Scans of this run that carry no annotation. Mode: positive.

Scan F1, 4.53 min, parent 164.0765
77.0378 13
84.9586 3
95.0486 26
96.0498 2
105.0330 100
106.0341 7

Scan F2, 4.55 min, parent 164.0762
77.0387 19
95.0482 24
105.0331 100
106.0373 9

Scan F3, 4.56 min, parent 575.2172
261.1056 50
262.1091 7
337.0992 100
338.1017 21
339.1047 3
365.1323 4

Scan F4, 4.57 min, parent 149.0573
77.0383 16
95.0474 41
105.0326 100
106.0378 4
149.0569 17

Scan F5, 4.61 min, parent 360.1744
81.0710 3
91.0536 4
95.0854 3
105.0323 79
106.0347 4
109.0633 4
137.0976 3
149.0932 4
151.0726 3
155.1015 3
159.1031 3
163.0725 100
163.1089 5
164.0779 11
165.0831 5
167.0843 3
193.1148 3
215.0174 7

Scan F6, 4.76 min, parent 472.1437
191.1030 2
206.0804 5
207.0887 2
233.0742 3
235.0841 3
261.1042 4
263.0773 100
264.0800 23
265.0821 3
281.0876 45
282.0880 7
291.0715 7
309.0819 38
310.0848 6
426.1349 2
469.2335 4
470.2391 3
472.1423 11

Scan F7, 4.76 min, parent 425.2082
93.0689 3
105.0303 5
133.0947 4
135.1148 3
137.0910 3
149.0562 6
151.1125 6
162.9749 3
180.9875 11
209.1137 4
423.1899 10
423.2327 10
425.2087 100

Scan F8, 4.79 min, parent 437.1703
107.0852 3
125.0958 7
131.0842 4
133.1000 6
175.1090 15
228.1260 4
235.1284 31
245.1331 6
246.1372 4
317.1335 7
377.1515 21
378.1526 8
434.2088 5
434.2537 4
435.1559 100
435.2277 19
435.2628 20
437.1692 11

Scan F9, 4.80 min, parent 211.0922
77.0379 7
79.0535 3
95.0473 7
105.0325 100
106.0368 5
149.0565 55
150.0612 10
169.0734 15
193.0733 11
199.0473 3

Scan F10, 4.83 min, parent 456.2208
97.1011 8
107.0837 6
125.0946 13
135.0792 6
153.0876 8
163.0740 5
171.0975 14
189.1088 12
190.1130 5
211.0901 62
212.0946 7
245.1330 30
263.0788 5
267.1160 71
268.1197 9
285.1136 7
453.1969 8
456.2231 100

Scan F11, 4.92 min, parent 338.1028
81.0708 29
93.0678 32
107.0829 28
121.0977 22
147.0748 26
151.0753 23
165.0886 33
167.0665 22
215.0215 28
245.0626 26
294.1984 22
318.1993 26
336.2104 32
338.1040 100

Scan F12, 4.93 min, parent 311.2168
93.0704 7
95.0842 6
97.0987 6
105.0325 40
105.0680 6
121.0995 13
125.0570 5
125.0934 5
133.0981 6
137.0917 8
145.0988 8
147.1144 9
149.0573 100
149.0918 5
157.0985 6
163.1072 5
193.1187 5
293.2053 6

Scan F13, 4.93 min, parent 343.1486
95.0486 4
105.0319 100
106.0363 9
111.0788 4
123.0781 6
125.0930 5
131.0828 4
133.0999 6
135.0781 5
135.1160 4
137.0958 4
163.0726 100
164.0770 10
165.0864 4
193.1177 6
209.1145 5
211.1302 5
341.2275 6

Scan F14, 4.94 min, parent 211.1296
77.0365 13
81.0336 4
83.0497 4
91.0514 4
93.0684 4
95.0489 12
95.0871 4
105.0323 100
105.0684 6
106.0359 6
119.0858 3
149.0572 48
167.0675 3

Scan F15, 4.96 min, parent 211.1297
77.0379 4
91.0509 4
95.0471 10
105.0325 100
105.0677 5
106.0407 4
117.0726 3
143.0573 3
149.0567 53

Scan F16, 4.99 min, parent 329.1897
79.0532 4
83.0844 4
95.0487 4
95.0843 6
105.0323 26
109.1003 4
119.0816 4
121.0996 5
125.0947 5
131.0839 4
139.1103 5
147.1154 4
149.0572 100
157.1194 4
175.1091 5
193.1189 11
211.1296 11
293.2060 7

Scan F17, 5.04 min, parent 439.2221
95.0843 5
125.0579 6
125.0953 9
149.0578 13
149.0941 7
151.1064 5
153.0879 7
157.0982 5
159.1143 7
189.1087 5
195.1001 10
213.1085 5
227.1180 5
233.0747 7
436.2639 7
437.2135 11
437.2427 19
439.2222 100

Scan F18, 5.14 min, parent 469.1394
129.0508 1
149.0571 1
227.1221 1
233.0731 3
261.1047 1
277.0645 2
278.0632 1
338.1410 1
347.1051 1
381.0889 2
466.2402 1
467.2478 1
467.2877 1
469.1395 100

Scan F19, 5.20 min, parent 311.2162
79.0546 5
105.0316 50
105.0686 6
107.0843 8
109.0990 6
119.0827 6
121.0988 5
125.0920 9
131.0840 4
133.0981 11
137.0925 7
147.1135 4
149.0572 100
149.0931 9
153.1254 5
163.1096 5
165.0912 6
275.1974 12

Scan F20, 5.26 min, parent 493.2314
105.0340 7
109.1004 9
123.0771 6
125.0954 9
127.0741 7
127.1096 7
149.1299 9
167.0656 7
205.1239 6
249.1040 39
250.1076 9
263.0753 7
303.1975 7
305.1305 28
490.2750 7
491.2511 29
491.2877 21
493.2345 100

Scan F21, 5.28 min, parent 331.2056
81.0693 2
83.0842 2
95.0837 3
97.0991 8
105.0320 22
107.0834 5
109.0987 2
121.0266 3
121.0997 3
125.0937 14
135.0765 3
135.1140 2
149.0571 100
150.0598 12
153.0879 3
165.0518 7
171.0990 3
189.1094 6

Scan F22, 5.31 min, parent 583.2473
216.1207 6
227.1271 7
253.1285 5
267.1530 13
297.1182 75
298.1208 17
299.1354 10
337.0995 18
338.0986 5
395.1614 11
403.1636 5
437.2052 10
463.1906 5
523.2166 6
580.3510 8
581.2997 10
581.3439 9
583.2535 100

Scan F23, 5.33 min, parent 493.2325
109.0634 2
125.0957 2
133.0940 2
135.0776 2
137.1265 1
147.1155 1
159.1147 2
245.1453 1
249.1065 4
285.0682 2
305.1343 2
332.1832 1
403.1351 1
421.1477 1
475.2166 1
490.2746 2
491.2502 5
493.2330 100

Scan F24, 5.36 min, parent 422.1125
107.0871 8
109.1005 6
116.0160 7
126.0526 46
152.9922 11
162.9762 9
179.0042 6
180.9865 13
261.1035 24
285.0631 8
319.0883 100
320.0933 34
321.0882 12
376.1049 7
419.1933 13
419.2299 27
420.2365 21
422.1150 47

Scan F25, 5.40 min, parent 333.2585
81.0689 3
93.0693 3
95.0839 6
105.0320 24
107.0844 2
109.0996 4
119.0831 2
121.0998 3
123.1151 3
135.1137 3
149.0573 100
150.0598 10
261.2191 2
279.2292 3

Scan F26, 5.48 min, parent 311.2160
79.0544 5
81.0693 5
83.0850 4
93.0696 8
95.0823 7
97.0622 4
105.0318 40
107.0826 10
109.0987 7
119.0830 4
121.0994 7
125.0937 7
131.0839 4
133.1010 6
149.0563 100
149.0957 5
275.1930 6
293.2043 6

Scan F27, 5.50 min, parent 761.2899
241.1289 4
287.1339 2
299.1337 91
300.1371 16
301.1425 3
457.1510 5
475.1633 100
476.1646 25
477.1685 5

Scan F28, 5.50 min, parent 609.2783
209.0738 9
213.1066 4
227.1237 7
279.2274 5
297.2373 3
333.1576 3
337.1002 7
337.2288 5
365.1314 3
371.2028 6
383.3263 5
389.2119 4
421.1758 12
423.1920 12
435.1921 10
436.1969 3
607.3005 9
609.2776 100

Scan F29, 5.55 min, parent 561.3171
97.0985 33
111.0790 25
125.0930 72
157.0825 50
171.0985 36
175.0941 37
189.1083 62
213.1078 39
227.1237 100
228.1275 22
245.1348 51
355.2050 48
369.2196 26
373.2146 60
387.2303 40
401.2103 32
525.2985 29
543.3096 29

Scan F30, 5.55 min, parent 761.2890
241.1291 7
299.1327 14
300.1375 3
457.1541 4
475.1623 100
476.1649 27
477.1717 4

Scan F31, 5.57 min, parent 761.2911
241.1284 7
299.1336 47
300.1373 9
457.1540 6
475.1632 100
476.1658 28
477.1687 4

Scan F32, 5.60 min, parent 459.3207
81.0692 2
95.0843 2
109.0983 2
125.0574 2
125.0946 2
147.1157 2
149.0572 2
153.0891 2
163.1096 2
165.0897 2
227.1207 3
233.0744 2
245.1347 4
247.0785 2
261.0963 2
387.1848 2
457.3063 11
459.3206 100

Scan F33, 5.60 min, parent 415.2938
95.0845 2
107.0861 2
109.1004 3
125.0933 3
133.0988 3
161.1284 2
191.1072 2
247.0798 2
255.2051 2
299.1272 3
343.0883 4
353.2012 2
413.2338 2
413.2827 14
415.2963 100

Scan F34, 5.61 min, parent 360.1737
95.0844 7
105.0318 74
106.0346 5
137.0582 5
149.0576 5
153.0868 5
159.1140 5
163.0717 100
164.0761 11
189.1119 4
237.1031 4
245.0688 4
263.0756 5

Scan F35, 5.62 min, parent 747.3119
227.1209 2
241.1280 7
253.1521 2
281.1247 2
299.1333 54
300.1361 14
431.2392 2
433.2075 2
435.2224 2
443.1762 19
444.1839 3
461.1840 100
462.1871 27
463.1907 5
493.2285 2

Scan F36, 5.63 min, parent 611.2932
125.0942 1
175.0937 1
189.1071 2
197.0743 2
211.0904 5
213.1064 2
227.1232 3
228.1264 1
337.0971 1
401.2120 1
402.2112 1
415.2274 1
423.1900 18
424.1953 4
437.2064 9
438.2127 2
609.3102 2
611.2930 100

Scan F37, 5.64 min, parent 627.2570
133.0851 5
213.1075 18
227.1236 34
245.0648 7
249.0597 6
263.0735 15
301.0881 7
401.1423 7
439.1553 34
440.1571 8
453.1707 27
454.1754 7
457.1652 37
458.1690 10
471.1791 15
624.0239 11
625.3100 7
627.2576 100

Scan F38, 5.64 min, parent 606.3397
125.0935 28
157.0836 12
171.0983 19
189.1085 39
213.1084 41
227.1230 100
228.1268 17
337.0998 11
383.2010 59
384.2034 12
397.2140 31
401.2108 65
402.2140 17
415.2238 35
423.1914 28
437.2040 13
553.2900 18
571.3022 31

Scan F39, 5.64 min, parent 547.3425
83.0845 5
97.1001 5
125.0951 28
143.1043 5
171.0994 8
189.1079 14
217.1375 7
227.1231 15
233.0727 25
245.1322 7
335.2137 7
337.0988 100
338.1011 24
339.1009 5
369.2200 7
387.2261 13
545.2574 9
545.3516 23

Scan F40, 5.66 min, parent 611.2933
125.0940 2
189.1080 1
197.0731 2
211.0909 4
213.1097 2
227.1240 4
337.1010 1
401.2121 1
415.2244 1
423.1917 17
424.1934 4
425.1967 1
437.2073 10
438.2107 3
441.1877 1
609.2767 2
609.3151 3
611.2936 100

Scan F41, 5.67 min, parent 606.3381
125.0936 23
157.0841 12
171.0959 17
189.1095 43
213.1090 47
227.1237 100
337.0984 39
365.1279 34
383.2002 41
397.2133 18
401.2088 61
402.2122 17
415.2265 38
423.1902 23
437.2045 14
553.2879 27
571.2996 22
603.3032 13

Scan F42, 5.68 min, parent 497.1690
83.0845 1
89.0600 2
97.1006 1
109.0995 2
125.1284 1
133.0825 4
137.0919 1
157.0826 2
177.1101 1
233.0731 35
234.0755 4
283.1698 2
305.0854 2
381.0436 1
381.0868 35
382.0933 8
495.2830 3
497.1696 100

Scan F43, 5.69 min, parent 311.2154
79.0529 6
81.0687 10
83.0851 5
91.0512 5
93.0681 10
95.0826 5
105.0319 43
107.0836 6
109.1003 6
111.0420 5
119.0829 6
123.0779 5
131.0854 6
133.0978 11
135.0767 5
147.1141 6
149.0567 100
149.0927 6

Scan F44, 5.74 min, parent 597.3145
125.0926 4
171.0995 2
183.0953 2
189.1089 3
211.0903 6
227.1230 7
245.1326 1
337.0955 1
351.1745 1
369.1887 1
387.2292 3
409.2114 19
410.2151 4
437.2070 9
438.2096 2
594.3259 1
595.3313 10
597.3143 100

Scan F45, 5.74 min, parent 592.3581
97.0976 16
125.0936 54
171.0988 40
189.1086 68
227.1235 100
228.1281 18
245.1331 50
277.1726 19
337.0971 30
369.2197 52
387.2312 68
388.2347 21
409.2110 21
413.3317 19
415.2246 28
539.3119 26
557.3213 34
589.3774 35

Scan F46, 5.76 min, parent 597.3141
125.0924 5
171.0978 4
189.1078 4
211.0912 5
227.1238 10
245.1383 3
319.1372 3
337.0986 4
338.1012 3
371.2059 4
387.2301 3
407.0497 3
409.2118 24
410.2151 4
437.2033 9
594.3277 5
595.3342 28
597.3145 100

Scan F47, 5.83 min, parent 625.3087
125.0931 1
189.1087 2
211.0900 8
227.1232 5
228.1273 1
393.9601 2
415.2258 3
437.2067 25
438.2108 6
475.9853 2
477.9807 3
539.9980 7
541.0002 1
558.0037 2
622.0178 60
623.0217 14
625.3090 100

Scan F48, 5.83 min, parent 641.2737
149.0562 3
189.1096 6
227.0526 4
227.1239 55
228.1278 6
245.0643 12
263.0754 27
301.0908 12
337.0991 7
397.1464 4
415.1572 13
453.1711 80
454.1740 20
471.1349 3
471.1825 39
472.1844 10
639.3213 5
641.2735 100

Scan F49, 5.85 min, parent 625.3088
211.0896 7
227.1225 5
393.9631 2
415.2256 2
437.2065 24
438.2108 5
455.9799 3
475.9835 2
477.9825 4
539.9964 11
540.9968 2
558.0088 4
622.0184 100
623.0213 25
625.3089 89

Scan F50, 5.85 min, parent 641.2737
149.0588 6
227.1230 51
228.1262 8
245.0659 9
263.0754 25
295.2212 7
301.0891 8
335.2137 17
337.0990 16
337.2293 5
415.1544 13
453.1714 75
454.1734 14
471.1829 34
472.1832 8
638.3098 6
639.3210 11
641.2733 100

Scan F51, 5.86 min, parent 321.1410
105.0674 12
107.0476 19
133.0621 38
146.0696 12
151.0726 49
159.0767 8
161.0565 60
173.0954 8
175.0715 17
176.0797 100
177.0870 20
187.0735 8
189.0886 12
243.0963 8
245.0631 15
259.1663 9
263.0744 10
281.1096 8

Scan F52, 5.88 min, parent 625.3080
393.9625 2
437.2061 4
455.9764 2
477.9813 4
539.9968 11
541.0000 2
558.0060 4
622.0175 100
623.0220 27
625.3083 15

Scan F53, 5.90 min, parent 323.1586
91.0535 11
105.0683 14
107.0468 16
133.0624 35
134.0670 10
146.0680 13
147.0754 13
151.0730 33
157.0611 11
159.0782 10
161.0561 71
162.0582 12
176.0792 100
177.0862 30
189.0882 13
243.0961 11
321.1974 23
323.1567 12

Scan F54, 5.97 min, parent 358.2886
85.0271 22
95.0855 10
105.0317 80
107.0856 8
109.0995 10
121.0268 26
127.1068 6
133.0632 7
145.0971 6
149.0568 10
163.0719 100
164.0753 8
179.0651 18
201.1439 6
217.1350 6
317.1524 7
356.2821 7
358.2925 16

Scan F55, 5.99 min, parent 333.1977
105.0318 32
106.0353 3
149.0568 100
150.0603 12
178.9983 3
197.0079 6
215.0183 9

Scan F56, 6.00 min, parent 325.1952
95.0474 6
95.0836 8
105.0318 77
106.0340 9
109.0983 5
119.0843 6
121.0976 4
135.0767 5
137.0950 4
147.1122 4
149.0562 100
150.0586 11
181.0303 5
199.0404 15
225.0561 11
259.1617 4
303.0637 6
307.1849 4

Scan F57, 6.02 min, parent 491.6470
105.0317 37
106.0350 3
149.0568 60
150.0603 6
178.9982 4
197.0083 6
215.0185 10
267.0490 6
285.0590 9
334.0903 100
335.0933 12
336.0880 3
345.0580 3
371.0738 12
372.0764 3
389.0833 9
475.0981 29
476.1013 8

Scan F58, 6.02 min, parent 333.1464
105.0317 31
106.0352 3
149.0569 100
150.0602 11
178.9982 2
197.0083 4
215.0185 7

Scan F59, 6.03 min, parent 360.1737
97.0998 3
105.0317 37
106.0345 4
107.0845 2
125.0920 3
127.1098 3
145.1200 3
149.0565 100
150.0592 12
151.0711 3
163.0731 5
201.1441 7
217.1387 8
343.2432 4

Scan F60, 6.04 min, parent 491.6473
105.0316 42
106.0354 3
149.0569 66
150.0603 7
178.9983 4
197.0084 7
215.0186 11
267.0488 7
273.0722 3
285.0586 10
334.0901 100
335.0928 13
345.0587 3
371.0737 13
372.0768 3
389.0837 10
475.0979 30
476.1012 9

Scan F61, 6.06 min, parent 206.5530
77.0372 13
95.0470 17
105.0333 100
106.0375 7
116.9993 8
150.9818 10
160.9862 20
168.9910 10
179.0000 36
197.0086 91
198.0133 9

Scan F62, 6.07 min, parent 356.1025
95.0474 3
105.0319 51
149.0567 100
150.0609 4
163.0707 2
178.9961 4
197.0082 8
209.1478 5
215.0183 13
267.0457 5
285.0586 5
291.2245 3
311.0739 6

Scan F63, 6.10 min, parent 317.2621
81.0689 3
95.0845 4
105.0315 39
106.0348 3
109.0990 3
133.0986 2
147.1134 2
149.0565 100
150.0599 11

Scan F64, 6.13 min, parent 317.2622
81.0683 3
95.0841 4
105.0315 39
106.0348 3
109.0996 3
149.0565 100
150.0595 11

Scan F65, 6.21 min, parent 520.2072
99.0423 2
105.0322 9
149.0563 100
150.0597 8
163.0718 3
184.0689 35
193.0811 7
337.1205 4
373.2187 3
517.2654 3
517.3085 4
518.2995 3

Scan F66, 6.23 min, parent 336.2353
81.0689 51
95.0841 69
105.0312 79
107.0828 24
109.0990 31
147.1136 33
149.0566 92
150.0628 24
173.0457 23
215.0182 52
217.0705 32
229.0684 41
231.0856 28
233.0659 22
243.0846 52
247.0798 82
261.0961 100
319.1852 22

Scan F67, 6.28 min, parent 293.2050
79.0541 11
81.0327 8
81.0692 12
91.0532 10
93.0681 11
95.0466 24
105.0697 7
119.0832 11
131.0826 11
133.0989 7
145.0974 9
149.0935 18
151.1086 100
165.1240 17
215.0189 8
247.1991 7
291.1903 10
293.2058 92

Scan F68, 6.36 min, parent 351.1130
81.0669 5
105.0311 5
105.0698 6
121.0964 8
131.0812 6
133.0947 6
159.0696 5
165.1227 6
207.0983 7
237.1030 6
311.1839 23
329.1887 11
333.1919 6
347.2068 7
349.1985 9
351.1127 100

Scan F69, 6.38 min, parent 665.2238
335.2124 3
337.0980 74
337.2287 3
338.1010 15
339.1026 3
347.2032 2
351.1129 100
352.1158 22
353.1168 3
371.2020 6
663.4055 2

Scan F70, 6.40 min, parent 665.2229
233.0660 3
329.1912 4
335.2107 5
337.0982 80
337.2266 4
338.0997 14
347.2049 3
349.1922 3
349.2289 3
351.1134 100
352.1175 23
353.1234 4
353.1912 4
365.1273 2
371.2035 9
389.2117 3
663.3271 3
663.4069 7

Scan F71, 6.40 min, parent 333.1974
105.0313 23
149.0566 100
150.0591 12
215.0172 2
331.1813 7
333.1962 2

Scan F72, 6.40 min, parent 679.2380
335.2094 2
337.0969 57
338.1024 15
351.1131 12
363.2107 3
365.1289 100
366.1308 23
367.1335 4
677.3405 11

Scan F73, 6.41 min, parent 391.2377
105.0308 6
123.0748 4
163.0703 4
175.1457 3
245.0647 4
330.1669 4
391.2371 100

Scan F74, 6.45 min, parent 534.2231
105.0314 8
113.0581 3
149.0567 100
150.0596 12
193.0816 9
351.1381 3

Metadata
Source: Homo sapiens
Acquired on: maXis
Preparation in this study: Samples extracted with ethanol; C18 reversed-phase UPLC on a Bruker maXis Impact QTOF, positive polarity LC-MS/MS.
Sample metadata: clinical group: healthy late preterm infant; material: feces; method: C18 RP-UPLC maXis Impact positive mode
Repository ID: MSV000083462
